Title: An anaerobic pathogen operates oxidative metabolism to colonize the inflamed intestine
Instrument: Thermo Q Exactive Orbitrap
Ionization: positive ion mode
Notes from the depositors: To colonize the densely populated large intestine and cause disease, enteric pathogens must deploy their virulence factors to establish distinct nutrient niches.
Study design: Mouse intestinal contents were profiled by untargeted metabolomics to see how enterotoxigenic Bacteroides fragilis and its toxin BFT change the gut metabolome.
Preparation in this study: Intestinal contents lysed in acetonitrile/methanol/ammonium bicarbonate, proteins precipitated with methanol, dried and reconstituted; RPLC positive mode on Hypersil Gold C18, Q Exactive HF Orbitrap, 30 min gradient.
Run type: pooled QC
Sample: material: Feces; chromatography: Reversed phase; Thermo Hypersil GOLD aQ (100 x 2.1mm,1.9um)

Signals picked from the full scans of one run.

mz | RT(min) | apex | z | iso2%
158.961 | 27.24 | 1.2e6 | - | -
139.982 | 27.24 | 5.4e5 | - | -
85.085 | 27.24 | 4.1e5 | - | -
90.526 | 27.25 | 6.4e5 | - | -
158.961 | 27.26 | 1.3e6 | - | -
85.085 | 27.26 | 4.0e5 | - | -
90.526 | 27.26 | 6.5e5 | - | -
113.964 | 27.27 | 1.1e6 | - | -
130.966 | 27.28 | 3.2e5 | 1 | -
141.959 | 27.29 | 1.1e6 | - | -
158.961 | 27.29 | 1.2e6 | - | -
90.526 | 27.30 | 6.4e5 | - | -
85.085 | 27.31 | 4.2e5 | - | -
90.526 | 27.31 | 6.6e5 | - | -
125.986 | 27.31 | 4.4e5 | - | -
134.081 | 27.31 | 7.5e5 | - | -
85.085 | 27.32 | 4.5e5 | - | -
141.959 | 27.32 | 1.2e6 | - | -
99.056 | 27.32 | 5.4e5 | - | -
85.085 | 27.34 | 4.4e5 | - | -
90.526 | 27.34 | 7.0e5 | - | -
134.081 | 27.34 | 7.8e5 | - | -
130.966 | 27.34 | 3.3e5 | - | -
134.081 | 27.36 | 7.6e5 | - | -
85.085 | 27.36 | 4.7e5 | - | -
82.538 | 27.37 | 3.5e5 | - | -
158.961 | 27.37 | 1.2e6 | - | -
141.959 | 27.37 | 1.2e6 | - | -
113.964 | 27.37 | 1.0e6 | - | -
113.964 | 27.38 | 1.1e6 | - | -
130.966 | 27.38 | 3.2e5 | - | -
141.959 | 27.39 | 1.2e6 | - | -
90.526 | 27.39 | 6.2e5 | - | -
141.959 | 27.40 | 1.3e6 | - | -
134.081 | 27.40 | 8.1e5 | - | -
158.961 | 27.40 | 1.2e6 | - | -
90.526 | 27.41 | 6.7e5 | - | -
141.959 | 27.42 | 1.2e6 | - | -
83.061 | 27.42 | 5.8e5 | - | -
89.507 | 27.42 | 3.8e5 | - | -
113.964 | 27.42 | 1.1e6 | - | -
141.959 | 27.43 | 1.2e6 | - | -
85.085 | 27.44 | 4.9e5 | - | -
158.961 | 27.46 | 1.2e6 | - | -
139.982 | 27.46 | 5.5e5 | - | -
125.986 | 27.46 | 3.9e5 | - | -
141.959 | 27.47 | 1.2e6 | - | -
113.964 | 27.47 | 1.1e6 | - | -
134.081 | 27.47 | 7.3e5 | - | -
113.964 | 27.48 | 1.1e6 | - | -
141.959 | 27.48 | 1.2e6 | - | -
158.961 | 27.48 | 1.1e6 | - | -
85.085 | 27.49 | 4.9e5 | - | -
134.081 | 27.49 | 7.5e5 | - | -
141.959 | 27.49 | 1.2e6 | - | -
158.961 | 27.49 | 1.1e6 | - | -
90.526 | 27.49 | 6.6e5 | - | -
83.061 | 27.50 | 5.2e5 | - | -
130.966 | 27.50 | 3.0e5 | - | -
141.959 | 27.51 | 1.2e6 | - | -
113.964 | 27.51 | 1.1e6 | - | -
76.039 | 27.51 | 4.1e5 | - | -
125.986 | 27.51 | 3.9e5 | - | -
85.085 | 27.52 | 5.4e5 | - | -
139.982 | 27.52 | 5.5e5 | - | -
141.959 | 27.53 | 1.2e6 | - | -
130.966 | 27.53 | 3.1e5 | - | -
134.081 | 27.54 | 7.8e5 | - | -
90.526 | 27.54 | 6.2e5 | - | -
141.959 | 27.55 | 1.2e6 | - | -
90.526 | 27.55 | 6.5e5 | - | -
83.061 | 27.56 | 5.4e5 | - | -
76.039 | 27.56 | 3.5e5 | - | -
113.964 | 27.56 | 1.2e6 | - | -
85.085 | 27.56 | 4.8e5 | - | -
90.526 | 27.57 | 6.4e5 | - | -
139.982 | 27.58 | 5.1e5 | - | -
141.959 | 27.58 | 1.3e6 | - | -
113.964 | 27.58 | 1.3e6 | - | -
158.961 | 27.58 | 1.2e6 | - | -
130.966 | 27.58 | 3.6e5 | - | -
90.526 | 27.59 | 6.4e5 | - | -
141.959 | 27.59 | 1.2e6 | - | -
162.998 | 27.59 | 6.3e5 | - | -
85.085 | 27.59 | 5.9e5 | - | -
113.964 | 27.60 | 1.1e6 | - | -
158.961 | 27.60 | 1.0e6 | - | -
83.061 | 27.60 | 5.0e5 | - | -
125.986 | 27.60 | 4.4e5 | - | -
130.966 | 27.61 | 3.1e5 | - | -
158.961 | 27.62 | 1.1e6 | - | -
139.982 | 27.62 | 5.3e5 | - | -
90.526 | 27.63 | 6.1e5 | - | -
285.279 | 27.64 | 6.5e5 | 1 | -
257.247 | 27.64 | 5.8e5 | 1 | -
239.237 | 27.64 | 3.9e5 | - | -
267.268 | 27.64 | 3.6e5 | 1 | -
85.085 | 27.64 | 5.2e5 | - | -
141.959 | 27.65 | 1.3e6 | - | -
90.526 | 27.65 | 6.5e5 | - | -
83.061 | 27.65 | 5.2e5 | - | -
158.961 | 27.66 | 1.0e6 | - | -
134.081 | 27.67 | 7.1e5 | - | -
99.055 | 27.67 | 5.7e5 | - | -
90.526 | 27.67 | 6.8e5 | - | -
76.039 | 27.67 | 3.9e5 | - | -
113.964 | 27.68 | 1.2e6 | - | -
134.081 | 27.68 | 7.4e5 | - | -
134.081 | 27.68 | 7.7e5 | - | -
141.959 | 27.69 | 1.3e6 | - | -
89.507 | 27.69 | 3.8e5 | - | -
90.526 | 27.70 | 6.5e5 | - | -
113.964 | 27.70 | 1.2e6 | - | -
141.959 | 27.71 | 1.2e6 | - | -
158.961 | 27.71 | 9.9e5 | - | -
90.526 | 27.71 | 6.9e5 | - | -
76.039 | 27.72 | 4.0e5 | - | -
141.959 | 27.72 | 1.2e6 | - | -
113.964 | 27.72 | 1.2e6 | - | -
83.061 | 27.73 | 4.9e5 | - | -
90.526 | 27.73 | 6.2e5 | - | -
141.959 | 27.73 | 1.2e6 | - | -
158.961 | 27.76 | 1.0e6 | - | -
125.986 | 27.77 | 4.3e5 | - | -
134.081 | 27.78 | 8.3e5 | - | -
90.526 | 27.78 | 6.3e5 | - | -
141.959 | 27.79 | 1.3e6 | - | -
90.526 | 27.79 | 6.5e5 | - | -
134.081 | 27.81 | 7.3e5 | - | -
90.526 | 27.81 | 6.1e5 | - | -
141.959 | 27.81 | 1.3e6 | - | -
99.055 | 27.81 | 5.7e5 | - | -
89.507 | 27.82 | 4.1e5 | - | -
90.526 | 27.82 | 6.2e5 | - | -
141.959 | 27.83 | 1.3e6 | - | -
158.961 | 27.83 | 1.0e6 | - | -
99.055 | 27.83 | 5.0e5 | - | -
83.061 | 27.84 | 5.4e5 | - | -
141.959 | 27.85 | 1.3e6 | - | -
90.526 | 27.85 | 7.3e5 | - | -
82.538 | 27.85 | 3.6e5 | - | -
134.081 | 27.85 | 8.3e5 | - | -
99.055 | 27.85 | 5.7e5 | - | -
83.061 | 27.85 | 5.0e5 | - | -
76.039 | 27.85 | 3.9e5 | - | -
99.056 | 27.87 | 4.9e5 | - | -
83.061 | 27.88 | 4.9e5 | 1 | -
141.959 | 27.88 | 1.3e6 | - | -
90.526 | 27.89 | 6.8e5 | - | -
83.061 | 27.89 | 5.5e5 | - | -
141.959 | 27.90 | 1.4e6 | - | -
113.964 | 27.90 | 1.3e6 | - | -
90.526 | 27.90 | 7.4e5 | - | -
82.538 | 27.91 | 3.5e5 | - | -
158.003 | 27.92 | 4.6e5 | - | -
99.055 | 27.93 | 5.7e5 | - | -
90.526 | 27.93 | 7.1e5 | - | -
125.986 | 27.94 | 4.2e5 | - | -
90.526 | 27.96 | 6.5e5 | - | -
141.959 | 27.96 | 1.3e6 | 1 | -
113.964 | 27.97 | 1.2e6 | - | -
83.061 | 27.97 | 5.1e5 | - | -
99.056 | 27.97 | 5.1e5 | - | -
139.982 | 27.97 | 4.5e5 | - | -
90.526 | 27.97 | 6.7e5 | - | -
89.507 | 27.97 | 4.8e5 | - | -
141.959 | 27.98 | 1.4e6 | 1 | -
90.526 | 27.99 | 6.6e5 | - | -
158.003 | 27.99 | 4.6e5 | - | -
158.961 | 28.00 | 9.1e5 | - | -
139.982 | 28.01 | 4.5e5 | - | -
141.959 | 28.02 | 1.4e6 | - | -
113.964 | 28.02 | 1.2e6 | - | -
125.986 | 28.02 | 4.2e5 | - | -
83.061 | 28.03 | 4.4e5 | - | -
113.964 | 28.03 | 1.3e6 | - | -
141.959 | 28.04 | 1.3e6 | - | -
158.961 | 28.04 | 9.0e5 | - | -
134.081 | 28.04 | 7.8e5 | - | -
99.055 | 28.05 | 5.3e5 | - | -
90.526 | 28.05 | 6.8e5 | - | -
141.959 | 28.06 | 1.3e6 | 1 | -
139.982 | 28.07 | 4.6e5 | - | -
125.986 | 28.08 | 4.1e5 | - | -
99.055 | 28.08 | 5.0e5 | - | -
82.538 | 28.08 | 3.8e5 | - | -
141.959 | 28.10 | 1.4e6 | - | -
99.055 | 28.10 | 5.2e5 | - | -
89.507 | 28.11 | 5.1e5 | - | -
141.959 | 28.12 | 1.4e6 | - | -
125.986 | 28.12 | 4.1e5 | - | -
90.526 | 28.13 | 7.0e5 | - | -
83.061 | 28.13 | 5.0e5 | - | -
76.039 | 28.13 | 4.2e5 | - | -
99.056 | 28.13 | 4.7e5 | - | -
99.055 | 28.13 | 5.4e5 | - | -
89.507 | 28.14 | 3.7e5 | - | -
139.982 | 28.14 | 4.5e5 | - | -
141.959 | 28.15 | 1.4e6 | - | -
141.959 | 28.16 | 1.4e6 | - | -
